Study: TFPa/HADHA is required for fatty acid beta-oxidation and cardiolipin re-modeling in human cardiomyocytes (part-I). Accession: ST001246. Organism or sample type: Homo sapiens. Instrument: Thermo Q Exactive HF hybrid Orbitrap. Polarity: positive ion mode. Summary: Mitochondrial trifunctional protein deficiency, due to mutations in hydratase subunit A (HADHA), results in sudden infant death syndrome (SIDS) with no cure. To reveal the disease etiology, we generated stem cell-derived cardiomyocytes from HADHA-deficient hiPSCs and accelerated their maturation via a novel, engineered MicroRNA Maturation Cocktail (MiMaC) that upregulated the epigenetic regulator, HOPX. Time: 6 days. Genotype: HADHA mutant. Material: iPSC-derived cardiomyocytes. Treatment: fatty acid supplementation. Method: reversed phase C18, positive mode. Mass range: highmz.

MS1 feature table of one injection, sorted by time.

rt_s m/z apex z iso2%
333 1924.9102 1.3e5 - -
333 1549.6164 1.3e5 - -
333 1947.8938 1.2e5 - -
333 1934.4038 1.1e5 - -
333 1561.6468 1.0e5 - -
333 1475.1102 9.1e4 - -
333 1394.0296 8.9e4 - -
333 1569.6253 8.0e4 - -
333 1631.1109 1.3e5 1 -
333 1921.9073 1.1e5 1 -
334 1543.1074 3.7e5 - -
334 1626.2379 3.4e5 - -
334 1311.8401 2.8e5 - -
334 1466.0529 2.0e5 1 -
334 1538.6080 1.4e5 1 65
334 1629.1938 1.2e5 - -
334 1528.6001 1.2e5 - -
334 1491.0699 1.1e5 - -
334 1886.8676 1.1e5 1 -
334 1909.3987 1.0e5 1 -
334 1961.3936 9.4e4 - -
334 1279.8254 8.3e4 - -
334 1537.6161 7.9e4 - -
334 1265.8103 7.3e4 - -
334 1917.3938 7.1e4 - -
334 1535.6040 6.8e4 - -
334 1530.6008 6.6e4 - -
334 1525.5858 6.1e4 - -
334 1901.3690 1.6e5 1 102
334 1874.3677 7.0e4 - -
335 1913.3698 1.7e5 1 -
335 1949.3964 1.6e5 - -
335 1901.8647 1.5e5 1 -
335 1890.3733 1.5e5 1 91
335 1889.8612 1.4e5 1 -
335 1542.6085 1.2e5 1 -
335 1880.3616 1.2e5 2 -
335 1632.2311 1.1e5 1 -
335 1888.3698 9.6e4 2 -
335 1877.8527 8.8e4 1 93
335 1868.8509 8.2e4 - -
335 1508.5756 7.9e4 - -
335 1870.3570 6.3e4 - -
335 1550.5945 5.7e4 - -
335 1682.1392 4.8e4 - -
335 1485.0724 2.4e5 - -
335 1881.8593 2.1e5 - -
335 1904.8653 1.8e5 - -
335 1950.8657 1.7e5 1 -
335 1926.3767 1.7e5 - -
335 1882.3613 1.5e5 - -
335 1892.8587 1.2e5 - -
335 1570.5853 7.9e4 - -
335 1960.8916 7.7e4 - -
336 1916.8692 2.7e5 - -
336 1939.3627 2.1e5 - -
336 1953.8691 1.8e5 - -
336 1533.5824 1.7e5 - -
336 1953.3565 1.5e5 - -
336 1886.3600 1.1e5 - -
336 1567.1463 3.6e5 - -
336 1948.3741 1.8e5 1 -
336 1900.8699 1.4e5 - -
336 1567.5849 1.1e5 1 -
336 1963.8638 1.0e5 2 -
336 1521.5870 7.8e4 - -
337 1630.1824 3.5e5 1 90
337 1913.8700 1.5e5 1 -
337 1917.3638 4.1e5 2 -
337 1536.3937 3.9e5 1 -
337 1558.5840 3.8e5 1 -
337 1940.3764 3.5e5 1 -
337 1927.3664 3.4e5 1 96
337 1927.8708 3.3e5 1 -
337 1546.5820 3.3e5 2 -
337 1534.5872 3.2e5 1 64
337 1939.8685 3.2e5 1 -
337 1525.1196 3.0e5 - -
337 1443.0385 2.8e5 - -
337 1953.3835 2.8e5 1 -
337 1493.1602 2.7e5 - -
337 1612.1389 2.7e5 - -
337 1905.3620 2.6e5 2 -
337 1935.3647 2.5e5 1 -
337 1574.0397 2.4e5 1 -
337 1935.8451 2.2e5 1 -
337 1938.3709 2.0e5 - -
337 1951.3679 1.8e5 2 -
337 1882.8541 1.7e5 1 -
337 1903.8706 1.6e5 - -
337 1893.3585 1.6e5 2 -
337 1968.8704 1.5e5 - -
337 1883.3629 1.4e5 2 -
337 1556.5920 1.4e5 1 -
337 1545.5821 1.4e5 - -
337 1569.5765 1.4e5 2 -
337 1523.5930 1.3e5 - -
337 1967.3681 1.1e5 1 87
337 1887.3697 1.1e5 - -
337 1635.1306 1.0e5 - -
337 1419.0479 6.6e4 - -
337 1977.3638 5.7e4 - -
338 1954.8691 2.0e5 2 -
339 1492.1387 4.2e5 - -
339 1937.8736 1.5e5 - -
339 1935.8805 1.5e5 - -
339 1898.3803 1.3e5 - -
339 1900.3756 1.3e5 - -
339 1439.1469 1.3e5 - -
339 1947.3701 1.2e5 - -
339 1958.8838 1.1e5 - -
339 1971.3692 1.1e5 - -
339 1707.1394 1.0e5 1 -
339 1614.1525 8.8e4 - -
339 1571.5902 8.2e4 - -
339 1524.5981 8.1e4 - -
339 1969.8851 7.6e4 1 -
339 1960.8656 6.2e4 - -
339 1338.8583 4.3e4 - -
340 1661.1569 3.2e5 1 46
340 1636.1422 1.2e5 1 -
340 1522.5862 1.2e5 - -
340 1966.8770 1.0e5 1 -
340 1571.0986 9.1e4 - -
340 1962.3744 8.7e4 - -
340 1881.8757 8.1e4 - -
340 1561.6025 6.7e4 - -
340 1511.6174 6.7e4 - -
340 1632.1166 6.4e4 - -
340 1979.3653 5.6e4 - -
340 1683.1399 5.1e4 1 -
341 1568.6145 5.8e4 1 -
341 1955.3954 8.4e4 - -
341 1628.1639 6.9e4 - -
341 1510.6054 4.3e4 - -
342 1481.1768 3.3e5 1 -
342 1548.6270 1.0e5 1 -
342 1570.6372 7.0e4 - -
342 1601.1182 6.9e4 - -
342 1514.6095 6.7e4 - -
342 1307.7928 6.5e4 - -
342 1669.1571 5.3e4 1 -
342 1460.1039 4.1e4 - -
342 1245.8195 4.0e5 1 36
342 1554.1760 3.7e5 1 -
342 1570.2073 1.4e5 - -
342 1539.6141 9.8e4 1 -
342 1518.6043 7.4e4 - -
342 1557.6259 7.3e4 - -
342 1527.6170 7.0e4 - -
342 1961.9018 6.9e4 - -
342 1545.6362 6.7e4 - -
342 1506.6111 5.5e4 - -
342 1675.2387 5.0e4 - -
342 1795.2371 4.8e4 - -
343 1562.1310 4.3e5 1 -
343 1632.2345 3.1e5 1 103
343 1545.2062 2.2e5 - -
343 1646.2060 1.4e5 1 106
343 1981.3582 1.2e5 1 75
343 1636.2540 1.1e5 - -
343 1912.8972 1.1e5 - -
343 1920.9030 1.1e5 - -
343 1932.3971 1.1e5 1 -
343 1896.8904 1.1e5 - -
343 1918.8877 1.1e5 - -
343 1902.3906 1.0e5 - -
343 1902.8735 9.9e4 - -
343 1892.8946 9.4e4 - -
343 1891.3857 9.2e4 2 -
343 1900.3881 9.0e4 - -
343 1913.3982 8.7e4 1 -
343 1959.9177 8.4e4 - -
343 1522.5990 8.3e4 - -
343 1960.4095 8.1e4 1 -
343 1468.1046 8.0e4 1 -
343 1546.6127 7.3e4 - -
343 1879.8901 6.4e4 - -
343 1530.6006 6.2e4 1 -
343 1577.6359 6.0e4 1 -
343 1592.1054 6.0e4 - -
343 1974.4207 5.8e4 - -
343 1259.7965 3.9e5 1 38
343 1550.1669 3.0e5 - -
343 1517.1005 2.2e5 - -
343 1219.8029 2.2e5 1 29
343 1928.3876 1.3e5 1 -
343 1924.4026 1.1e5 2 -
343 1910.8878 1.1e5 - -
343 1940.4014 1.1e5 1 -
343 1889.8867 1.0e5 1 -
343 1898.3649 1.0e5 - -
343 1894.8753 9.7e4 - -
343 1564.6258 9.6e4 1 -
343 1289.0857 9.6e4 1 -
343 1885.3696 9.5e4 1 94
343 1492.0794 9.5e4 1 -
343 1893.3931 9.1e4 1 -
343 1926.9105 9.0e4 1 -
343 1946.9005 9.0e4 - -
